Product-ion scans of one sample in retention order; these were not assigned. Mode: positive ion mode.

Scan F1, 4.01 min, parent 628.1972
mz,intensity
371.1010,999
355.0702,856
628.1939,516
445.1200,261
223.0633,239
266.9993,184
281.0516,178
341.0182,175
429.0871,154
297.0825,73
207.0316,58
593.1557,54
611.1641,46

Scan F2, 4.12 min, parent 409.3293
mz,intensity
149.0232,999
409.3275,915
392.2878,590
150.0266,495
167.0337,153
280.1636,105
168.0385,90
113.1339,53
71.0875,42

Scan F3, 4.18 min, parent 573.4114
mz,intensity
573.4104,999
59.0627,109
195.0341,104
538.4390,34
556.4487,28
436.4248,24
116.9685,24
556.4703,21
537.4325,20
295.2193,15
556.3389,14
177.0381,8
556.3073,7
411.0754,6

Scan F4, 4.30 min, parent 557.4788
mz,intensity
437.4282,999
419.4183,230
374.1032,124
465.4304,104
59.0614,62
73.0509,55

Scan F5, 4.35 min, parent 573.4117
mz,intensity
573.4123,999
59.0630,161
195.0336,96
513.2490,63
379.3178,61
556.4603,31
453.1860,24
411.0553,22
556.4254,22
217.0178,22
425.2391,21
511.2745,21
555.4465,15
293.2353,13

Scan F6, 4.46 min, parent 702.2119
mz,intensity
702.2166,999
355.0701,631
371.1025,508
445.1198,397
429.0896,386
341.0196,295
281.0536,183
223.0623,120
667.1750,112
267.0021,109
297.0872,91
207.0321,46
519.1299,37
359.0239,35

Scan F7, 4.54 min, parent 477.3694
mz,intensity
477.3737,999
59.0620,437
376.2852,138
436.3138,121
195.0350,113
183.0342,47
376.3002,45
460.2786,25
388.9999,23

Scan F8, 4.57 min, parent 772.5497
mz,intensity
772.5471,999
435.3448,149
184.0725,123
338.3415,20
365.2659,19
737.4636,18
434.9436,14
435.2263,12
653.4009,10
755.5698,9
417.3452,9
337.2406,8
770.0410,7
321.3177,7

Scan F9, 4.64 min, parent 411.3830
mz,intensity
217.0187,999
411.3874,633
338.3430,413
109.1023,413
393.3724,108
127.1133,81
394.2333,55
267.2728,52
149.0248,50
67.0575,42

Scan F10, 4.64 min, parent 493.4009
mz,intensity
493.3963,999
59.0634,510
238.9964,310
476.3265,295
476.2983,191
440.2791,165
217.0188,161
433.0326,155
307.1087,153
251.0540,138
252.0605,125
420.3326,107
241.0592,81
420.2415,81

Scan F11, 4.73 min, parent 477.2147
mz,intensity
417.1585,999
335.1776,514
361.0975,363
279.1155,278
271.2067,185
223.0534,141
305.0343,141
215.1440,102

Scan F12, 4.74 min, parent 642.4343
mz,intensity
625.3218,999
569.2617,137
513.1967,116
512.1913,98
642.4302,57
511.1911,48
505.3490,46

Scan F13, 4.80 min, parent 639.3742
mz,intensity
622.3120,999
566.2499,412
510.1879,336
509.1850,208
454.1266,127
336.1813,110
565.2480,106
453.1234,90
335.1776,88
279.1151,79
223.0523,68
272.2095,67
280.1184,66
621.3103,63

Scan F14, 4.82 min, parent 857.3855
mz,intensity
237.0833,999
857.3852,471
195.0364,213

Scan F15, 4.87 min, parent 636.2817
mz,intensity
619.2949,999
621.3073,206
337.1555,136

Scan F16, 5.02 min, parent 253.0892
mz,intensity
195.0360,999
116.9683,689
59.0630,380
253.0894,102
134.9791,67

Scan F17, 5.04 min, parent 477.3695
mz,intensity
59.0630,999
477.3623,802
417.1564,210
335.1813,135
305.0395,128
195.0331,100
279.1077,98
195.0463,62

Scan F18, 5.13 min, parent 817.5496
mz,intensity
817.5505,999
688.3978,328
219.1743,255
744.4578,173
470.2279,132
632.3321,107
526.2929,87
800.5264,75
179.1062,62
364.1852,54
163.1119,50
576.2778,38
800.4981,34
697.5276,31

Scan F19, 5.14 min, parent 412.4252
mz,intensity
59.0632,999
232.9855,738
293.0029,734
412.4208,602
217.0179,521
218.0223,414
352.0445,282
100.1142,233
311.0218,169
395.3574,163
352.0230,103
250.9927,87
395.3844,73
151.0204,67

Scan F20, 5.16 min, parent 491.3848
mz,intensity
491.3826,999
59.0632,496
195.0344,76
101.1187,48
379.1702,44

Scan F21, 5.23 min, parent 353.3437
mz,intensity
232.9836,999
353.3439,816
293.0082,636
250.9950,351
148.8898,312
146.8743,222
59.0616,165
69.0721,141
285.2791,117
195.0361,65
311.0070,54

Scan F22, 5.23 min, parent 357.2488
mz,intensity
357.2476,999
348.2453,240
162.9482,202
222.0217,142
236.2404,97
59.0628,89
118.9190,72
348.2646,67
236.9748,42
225.1251,41
104.1053,37
239.1382,28
86.0959,13

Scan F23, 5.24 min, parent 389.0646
mz,intensity
195.0363,999
116.9678,294
371.0536,221
389.0676,92
134.9788,45

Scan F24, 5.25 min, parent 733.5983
mz,intensity
675.5430,999
184.0737,320

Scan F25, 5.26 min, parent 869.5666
mz,intensity
675.5419,999
184.0735,227
869.5684,200
697.5260,63
675.5967,56

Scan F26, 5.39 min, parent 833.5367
mz,intensity
833.5428,999
219.1738,396
564.3406,181
235.1687,141
179.1067,129
346.1753,80
799.5129,76
217.1577,66
362.1716,60
782.5076,60
773.5099,47
723.5382,41
648.3245,36
184.0728,34

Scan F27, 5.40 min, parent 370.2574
mz,intensity
370.2588,999
361.2509,375
162.9463,306
262.2527,110
222.0244,98
184.0726,52
86.0972,49
118.9208,48
294.2155,44
180.9556,37
353.2605,16
55.0547,16

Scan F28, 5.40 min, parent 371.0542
mz,intensity
371.0548,999
195.0357,735
116.9680,424
361.7565,281
329.0081,242
162.9485,207
59.0632,127
262.2528,119
184.8538,71
268.9540,69
310.9898,65
118.9223,59
159.0141,56
263.2534,42

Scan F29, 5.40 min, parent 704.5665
mz,intensity
704.5677,999
184.0733,246
185.0760,101
186.0777,81
187.0790,15
686.5629,12

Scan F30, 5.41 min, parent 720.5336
mz,intensity
720.5331,999
621.3418,204
500.4811,80
184.0741,74
690.9883,60
518.4855,49
461.7862,41
680.4415,39
185.0831,21
654.3994,15
280.2688,15
100.1164,13
444.2262,13
691.0115,12

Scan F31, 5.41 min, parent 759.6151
mz,intensity
701.5577,999
184.0734,340

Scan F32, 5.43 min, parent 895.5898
mz,intensity
701.5567,999
895.5872,241
184.0730,185

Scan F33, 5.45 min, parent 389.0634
mz,intensity
195.0359,999
116.9682,278
371.0546,217
389.0678,71

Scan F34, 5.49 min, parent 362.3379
mz,intensity
362.3383,999
327.2551,55
260.9504,49

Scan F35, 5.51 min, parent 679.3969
mz,intensity
184.0729,999
59.0627,487
621.3397,271
185.0761,189
677.2432,82
677.2047,41

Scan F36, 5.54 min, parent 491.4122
mz,intensity
491.4106,999
59.0633,200
433.3607,42
461.2589,37
60.0650,30
432.3524,29
195.0390,21
116.9670,12

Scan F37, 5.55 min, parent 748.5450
mz,intensity
690.5613,999
748.5446,330
184.0721,321
689.5521,54

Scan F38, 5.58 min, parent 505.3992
mz,intensity
59.0627,999
505.4022,932
470.3745,258
445.3482,41

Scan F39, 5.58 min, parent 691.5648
mz,intensity
691.5619,999
184.0732,326
185.0756,115
186.0773,51

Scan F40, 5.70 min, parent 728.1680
mz,intensity
184.0726,999
125.0015,76
569.4464,44

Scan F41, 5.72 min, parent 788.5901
mz,intensity
730.5367,999
788.5833,258
184.0730,179

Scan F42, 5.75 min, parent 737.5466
mz,intensity
737.5565,999
678.4813,278
554.4891,186
596.4662,25
146.9833,14

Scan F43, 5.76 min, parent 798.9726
mz,intensity
411.0435,999
217.0178,589
184.0732,359
605.0778,333
605.0566,127
393.0373,79
741.5379,64
613.5056,58
781.0937,49

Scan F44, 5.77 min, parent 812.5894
mz,intensity
754.5329,999
812.5969,597
184.0737,170
627.5319,104

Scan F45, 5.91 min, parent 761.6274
mz,intensity
703.5728,999
184.0734,318
761.6250,134

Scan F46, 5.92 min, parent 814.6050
mz,intensity
756.5511,999
814.6028,174
184.0732,130

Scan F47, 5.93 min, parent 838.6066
mz,intensity
780.5524,999
838.6059,147
184.0736,127

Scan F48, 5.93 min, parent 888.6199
mz,intensity
830.5664,999
888.6173,185
628.5366,120
184.0737,104

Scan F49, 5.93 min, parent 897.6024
mz,intensity
703.5729,999
184.0732,187
897.5991,181

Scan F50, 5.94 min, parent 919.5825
mz,intensity
725.5523,999
919.5777,153
666.4798,150
542.4930,59

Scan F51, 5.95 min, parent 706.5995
mz,intensity
184.0732,999
185.0760,403
186.0773,345
688.5662,50

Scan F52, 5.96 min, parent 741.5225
mz,intensity
741.5286,999
682.4577,253
184.0733,144
703.5729,103
704.5654,84
558.4766,68
725.5421,65
726.5543,57
444.2145,52
725.5638,44
726.5826,41
503.2846,41
667.4844,34
503.3163,24

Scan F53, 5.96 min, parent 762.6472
mz,intensity
704.5753,999
184.0733,257
703.5701,87
185.0768,45

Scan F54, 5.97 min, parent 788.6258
mz,intensity
788.6229,999
184.0733,222
730.5305,117
603.5316,73
647.5009,51
770.6317,13

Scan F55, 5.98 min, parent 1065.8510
mz,intensity
703.5703,999
725.5618,821
1065.8475,230
666.4762,174
184.0731,149

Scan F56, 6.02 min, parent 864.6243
mz,intensity
806.5651,999
864.6190,157
184.0742,108

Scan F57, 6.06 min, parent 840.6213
mz,intensity
782.5662,999
840.6198,152
184.0739,119

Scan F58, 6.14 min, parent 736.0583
mz,intensity
736.0538,999
184.0728,320
186.0792,100
185.0775,94
706.5270,83
528.5059,72
732.5441,69
529.5243,64
727.5752,54
552.5411,45
520.5140,44
708.4509,40
595.4305,35
676.5143,31

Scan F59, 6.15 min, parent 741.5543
mz,intensity
741.5496,999
600.5039,445
184.0734,138
599.4989,32
732.5516,30
185.0781,19

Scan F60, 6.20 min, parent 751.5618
mz,intensity
751.5670,999
692.4969,227
568.5054,156

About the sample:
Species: Homo sapiens
This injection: clinical group: bipolar disorder (type I); material: fasted plasma; method: positive mode QTOF
Data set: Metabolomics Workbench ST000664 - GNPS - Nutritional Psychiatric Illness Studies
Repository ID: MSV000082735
